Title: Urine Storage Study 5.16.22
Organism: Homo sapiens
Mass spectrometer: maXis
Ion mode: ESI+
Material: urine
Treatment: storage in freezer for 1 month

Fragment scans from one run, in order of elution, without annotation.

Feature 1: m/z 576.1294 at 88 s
254.034 100
415.083 59
236.023 46
397.072 34
210.044 32
218.014 24
228.054 23
327.101 23
192.034 22
272.045 18
416.087 17
345.112 16
174.024 16
105.035 13
398.073 9
371.091 6
255.037 6
309.091 6

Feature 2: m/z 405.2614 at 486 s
405.262 100
293.126 4

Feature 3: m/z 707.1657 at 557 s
707.169 100
123.042 11
357.063 9
356.070 7
329.161 7
209.074 5
184.072 5
253.145 5
271.109 5
197.077 5
439.196 4
137.056 4
277.143 4
355.077 4
81.073 4
225.070 4
301.064 4
235.126 3

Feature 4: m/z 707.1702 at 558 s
707.169 100
356.072 4
357.065 3
197.075 3
355.073 2
184.073 2
223.065 2
359.033 2
221.114 2
293.131 2
361.031 2
373.101 2
235.130 1
355.273 1

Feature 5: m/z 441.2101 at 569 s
123.041 100
251.123 60
237.113 53
121.064 47
165.088 46
209.077 44
137.059 34
439.227 34
163.072 28
177.091 26

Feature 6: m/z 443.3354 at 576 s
443.335 100
181.085 16
237.111 7
197.077 7
123.043 7
137.058 6
249.113 6
221.121 5
121.064 5
211.092 5
151.074 5
209.085 4
253.105 4
255.124 4
123.083 4
251.087 4

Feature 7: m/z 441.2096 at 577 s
123.042 100
223.096 74
137.058 71
195.100 65
121.062 62
237.107 60
179.067 55
183.060 51
251.123 50
293.177 50
163.072 43
133.088 39
211.093 35
265.106 35

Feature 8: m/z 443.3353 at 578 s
443.336 100
123.041 12
121.064 10
441.313 6
181.086 6
137.058 5
114.063 5
165.098 5
255.119 4
197.080 4
195.098 4
164.083 4
283.115 4
139.074 4

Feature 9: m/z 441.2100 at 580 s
123.041 100
365.154 87
137.056 83
197.078 76
255.120 72
121.065 66
181.081 63
223.090 62
237.109 57
251.128 52
183.063 51
253.107 47
351.225 47
123.081 44
439.191 44
177.087 43

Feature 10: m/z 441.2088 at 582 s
123.041 100
181.082 87
255.124 68
223.095 51
137.056 49
237.108 48
121.063 47
311.141 44
439.227 43
251.126 42
439.198 39
193.085 37
211.098 36
278.152 36
441.204 35
209.081 34

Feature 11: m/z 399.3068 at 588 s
399.309 100
123.040 14
121.065 14
179.066 8
181.080 6
165.090 6
209.081 6
151.144 5
338.345 5
128.108 5
195.173 5
149.136 4

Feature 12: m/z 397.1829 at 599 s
209.081 100
338.342 68
121.066 67
123.041 66
139.073 30
321.314 26
395.175 26
251.134 25
177.092 25
135.114 24
223.089 24

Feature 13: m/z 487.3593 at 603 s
487.361 100
123.040 9
137.057 5
267.120 4
255.116 4
138.063 4
485.308 3
269.134 3
86.100 3

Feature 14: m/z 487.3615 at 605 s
487.361 100
123.042 13
267.130 6
181.083 4
165.054 4
485.302 4
255.113 3

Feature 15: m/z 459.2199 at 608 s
457.351 100
123.040 10
457.238 9
181.085 9
197.080 7
269.137 6
195.097 5
237.110 5
255.118 5
183.061 4

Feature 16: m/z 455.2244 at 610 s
123.042 100
209.079 76
193.083 40
197.076 39
251.127 39
453.206 39
235.094 33
121.062 33
455.224 33
309.133 32
237.110 31
311.147 26

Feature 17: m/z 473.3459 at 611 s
473.344 100
197.077 14
123.041 14
471.332 9
193.084 9
209.078 9
181.085 8
139.074 7
329.173 7
255.117 6
138.063 6
251.124 5
471.290 5

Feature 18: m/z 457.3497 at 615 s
457.350 100
237.108 16
295.152 11
137.057 10
123.041 8
195.100 7
197.075 6
164.081 6
209.080 5
223.100 5
207.102 5
325.158 5
455.230 5
253.141 5
253.106 5
136.049 5
121.065 5
138.061 5

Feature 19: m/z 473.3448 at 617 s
473.344 100
123.042 17
209.079 12
197.079 9
253.140 5
471.330 5
165.089 5
137.054 4
155.070 4

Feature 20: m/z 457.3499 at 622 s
457.350 100
123.041 19
197.077 11
221.114 8
209.082 6
267.119 6
193.082 6
237.109 5
114.064 5
121.063 5

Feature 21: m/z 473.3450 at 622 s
473.342 100
471.340 9
181.084 7
123.043 7
195.101 6
211.091 5
209.077 5
137.059 5
123.115 4

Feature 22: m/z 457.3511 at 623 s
457.350 100
197.079 11
255.123 8
123.041 7
181.083 7
179.105 7
165.054 5
211.095 5
209.078 5
139.074 5
195.097 4
183.065 4
269.136 4
121.060 4
113.061 4

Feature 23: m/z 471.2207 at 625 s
123.043 100
137.056 58
197.080 55
209.076 54
469.316 36
181.085 36
223.094 32
195.105 31
207.104 30
281.136 27
323.148 27

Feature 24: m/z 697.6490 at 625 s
697.648 100
123.041 9
295.151 9
267.122 6
209.079 5
339.175 5
181.084 5
283.117 5
695.625 5
351.142 4
195.096 4
695.469 4
349.170 4

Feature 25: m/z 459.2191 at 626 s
457.349 100
123.043 9
137.056 7
195.100 6
121.060 5
197.078 4
329.153 4
237.108 4

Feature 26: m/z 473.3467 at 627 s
473.343 100
123.039 11
137.057 7
193.085 7
209.081 5
133.086 5
239.088 4
267.120 4
471.310 4
114.068 4

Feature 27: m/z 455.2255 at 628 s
209.079 100
181.085 58
237.119 55
137.059 53
121.062 50
123.042 49
455.221 33
235.130 31
195.102 30
193.082 30
197.077 28
453.244 27
453.209 27
179.105 27
210.079 26

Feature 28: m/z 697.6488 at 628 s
697.651 100
137.057 13
237.109 11
223.095 9
123.042 8
695.368 8
323.146 7
193.082 7
181.082 6
179.068 6
381.190 6
694.479 6
151.071 5
165.052 5
255.122 5
295.153 5
197.079 5
321.167 5

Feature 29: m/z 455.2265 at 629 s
123.040 100
209.078 90
193.084 66
181.084 55
237.114 55
453.212 53
121.062 50
197.083 44
179.106 41
221.120 38
251.088 34
323.146 34
321.166 34
453.262 34

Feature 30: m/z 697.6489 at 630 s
697.644 100
163.072 8
267.120 7
293.134 7
137.057 6
123.041 6
311.150 6
695.633 6
181.084 5
197.078 5
164.077 5
457.203 5
251.129 5
337.119 5
209.082 5
237.107 5
211.095 4
295.159 4

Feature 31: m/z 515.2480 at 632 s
137.057 100
181.082 90
133.087 85
209.088 80
195.101 73
211.093 64
123.038 60
237.108 60
267.122 55
177.088 51
255.116 51
197.078 49
163.071 48
139.078 47
165.091 47
239.137 45
253.100 45
513.350 44

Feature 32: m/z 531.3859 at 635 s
531.386 100
237.113 9
123.042 8
193.081 8
123.080 8
197.080 7
529.414 7
179.108 6
223.092 6
137.057 5
121.061 5
529.290 5
177.088 4
267.113 4
133.084 4

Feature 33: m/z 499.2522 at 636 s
123.042 100
181.084 85
197.080 71
309.171 70
121.061 64
137.058 59
499.256 59
237.110 54
235.132 54
221.108 52
195.102 49
251.120 46
283.176 45
253.098 45
295.154 44
497.369 43
497.234 42
193.086 41

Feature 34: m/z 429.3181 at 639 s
429.318 100
427.308 8
123.041 8
183.065 8
114.069 6
209.077 6
427.195 5
123.117 5

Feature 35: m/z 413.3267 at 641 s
413.323 100
223.096 12
209.078 12
123.043 11
137.059 7
182.087 6
337.164 6
283.114 5
121.061 5

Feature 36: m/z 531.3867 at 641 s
531.385 100
137.059 10
237.111 8
151.074 6
529.447 6
195.099 6
529.261 5
123.045 5
209.118 5
197.076 5
529.407 5
209.084 4
359.209 4
281.134 4
279.161 4
275.133 4
251.124 4

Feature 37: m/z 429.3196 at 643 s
429.319 100
123.044 11
267.118 6
237.107 6
223.095 6
427.294 6
179.067 5
181.085 5
179.104 4

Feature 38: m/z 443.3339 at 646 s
443.333 100
123.041 12
235.130 5
261.133 4
181.085 4
121.064 4
237.110 3
311.144 3
137.054 3
441.328 3
195.062 3
195.100 3

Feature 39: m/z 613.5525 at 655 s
613.555 100
611.524 37
253.107 8
295.153 8
337.161 7
197.076 6
309.132 6
209.078 5
123.040 5
181.083 5
267.124 5
611.381 5
251.090 5
193.086 5
195.104 4
263.127 4
235.099 4

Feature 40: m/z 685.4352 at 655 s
685.435 100

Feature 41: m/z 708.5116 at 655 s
607.391 100
551.328 91
495.267 86
663.454 77
608.394 44
664.456 37
552.334 30
496.268 26
708.507 22
439.201 14
665.458 14
609.396 9
553.334 9
123.043 7
209.079 6
687.479 5
440.200 5

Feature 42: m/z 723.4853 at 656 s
685.436 100
686.438 36
551.329 30
607.392 28
495.265 24
663.453 17
608.394 12
552.333 9
664.456 9
496.271 8
439.204 5

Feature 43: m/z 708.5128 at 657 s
551.332 100
607.392 78
495.269 67
663.455 67
608.399 32
552.331 30
708.506 27
496.272 26
664.455 14
439.204 13
609.395 11
123.041 8
440.210 7
193.083 7
665.471 7
197.078 6
553.341 6
209.083 6

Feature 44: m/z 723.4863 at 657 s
685.437 100
686.440 29
495.267 26
607.392 19
551.329 19
663.458 13
552.332 9
664.462 8
608.396 8
496.272 7
439.208 4

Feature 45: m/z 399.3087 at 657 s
399.309 100
123.041 10
121.063 9
193.082 6
197.082 5
165.093 4
209.120 4
237.107 4
267.116 4
239.086 4
181.085 4

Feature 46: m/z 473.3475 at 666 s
473.345 100
209.080 10
137.057 9
123.040 8
471.348 7
255.126 6
268.139 4
210.085 4

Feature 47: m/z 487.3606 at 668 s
487.360 100
123.040 4
295.145 4
124.043 3
253.140 3
485.389 3
121.061 3
197.072 3
431.352 2
329.157 2

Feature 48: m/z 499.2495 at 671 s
123.042 100
223.101 81
499.249 61
181.082 60
197.080 59
295.152 54
237.109 49
195.095 48
239.089 42
209.119 41
207.099 38
497.263 34
133.086 33
267.114 32
177.089 32
253.140 31
293.173 31
235.141 30

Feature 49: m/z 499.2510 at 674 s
123.041 100
209.076 95
181.083 87
179.069 86
497.249 80
137.057 67
221.113 67
237.107 67
309.166 67
369.195 61
193.084 58
255.122 53
124.049 52
191.065 51
123.080 50
239.095 49
256.124 49
253.112 48

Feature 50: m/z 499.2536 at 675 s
123.042 100
237.110 64
181.084 51
295.153 46
497.271 45
209.082 38
253.108 35
255.117 35
137.058 34
219.099 34
237.147 33
195.100 28
223.095 27
369.186 26
181.045 26
251.091 25
207.102 24
211.098 24

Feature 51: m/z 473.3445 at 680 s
473.346 100
123.039 11
137.061 8
471.374 7
181.086 7
253.108 6
151.076 6
255.119 5
417.296 5

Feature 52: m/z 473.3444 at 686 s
473.343 100
197.076 13
193.081 10
471.321 9
123.042 8
137.058 8
209.080 8
195.100 7
147.118 5
133.097 5
471.395 5

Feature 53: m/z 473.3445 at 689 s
473.341 100
123.043 22
237.108 6
123.086 6
207.097 6
197.075 6

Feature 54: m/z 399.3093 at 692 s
399.308 100
209.078 12
123.042 9
121.065 8
309.166 6
123.078 5
137.058 5

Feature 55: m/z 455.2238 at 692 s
267.118 100
123.042 64
209.077 53
181.085 44
193.080 41
295.150 36
137.061 34
453.206 30
251.087 27
179.102 26

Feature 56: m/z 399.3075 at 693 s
399.309 100
209.078 8
123.041 8
237.110 8
207.100 5
341.164 5
193.085 4
181.093 4
267.122 4

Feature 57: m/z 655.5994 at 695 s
655.600 100
123.040 7
295.148 3
653.396 3
223.093 3
237.108 3
361.237 3
221.116 3
181.081 2
351.163 2
341.162 2
653.350 2
193.081 2
311.147 2
653.559 2
277.177 2

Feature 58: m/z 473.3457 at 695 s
473.345 100
209.080 9
471.324 7
137.062 6
124.054 5

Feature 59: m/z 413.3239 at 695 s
413.325 100
123.040 12
181.084 10
221.119 8
251.088 8
209.081 8
137.056 6
183.064 5

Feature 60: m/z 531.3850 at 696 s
531.389 100
123.043 13
197.079 8
529.459 5
529.378 5
529.412 5
165.054 5
281.131 4
125.024 4
181.082 4
223.098 4
237.110 3
195.098 3
529.332 3

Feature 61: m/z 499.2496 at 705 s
237.109 100
123.042 90
497.271 87
181.080 73
183.065 44
497.240 42
193.084 40
253.105 38
139.075 36
195.099 34
251.127 32
277.140 31
499.244 31
255.117 29
221.113 28
367.167 28
351.172 27
209.077 27

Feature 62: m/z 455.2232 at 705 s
123.040 100
137.056 59
193.084 54
209.075 51
255.117 39
453.250 38
163.075 36
455.217 36
195.098 36
211.090 35
183.065 33
235.130 30
325.130 30
324.146 29
295.158 29

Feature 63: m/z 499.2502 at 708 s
123.041 100
221.115 98
181.083 85
237.114 84
499.252 64
183.062 63
163.071 62
253.105 62
179.066 57
255.117 57
295.151 57
209.080 56
497.228 56
121.064 51
311.144 51
211.097 48
195.096 48
497.272 45

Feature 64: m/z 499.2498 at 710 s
137.057 100
255.119 97
181.084 88
177.085 82
253.099 72
295.151 67
123.039 65
121.062 65
179.066 64
197.076 61
209.075 59
237.112 59
267.117 51
497.279 48
211.094 44
193.081 41
311.144 41
223.092 39

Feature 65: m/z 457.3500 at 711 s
457.352 100
123.038 9
237.106 8
195.096 7
209.081 7
193.082 7
137.055 7
255.116 6
179.105 5
183.061 5
267.126 4
269.132 4
323.142 4

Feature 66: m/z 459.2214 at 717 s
457.350 100
123.042 15
457.302 9
181.083 7
237.107 6
197.075 6
269.138 5
295.154 4
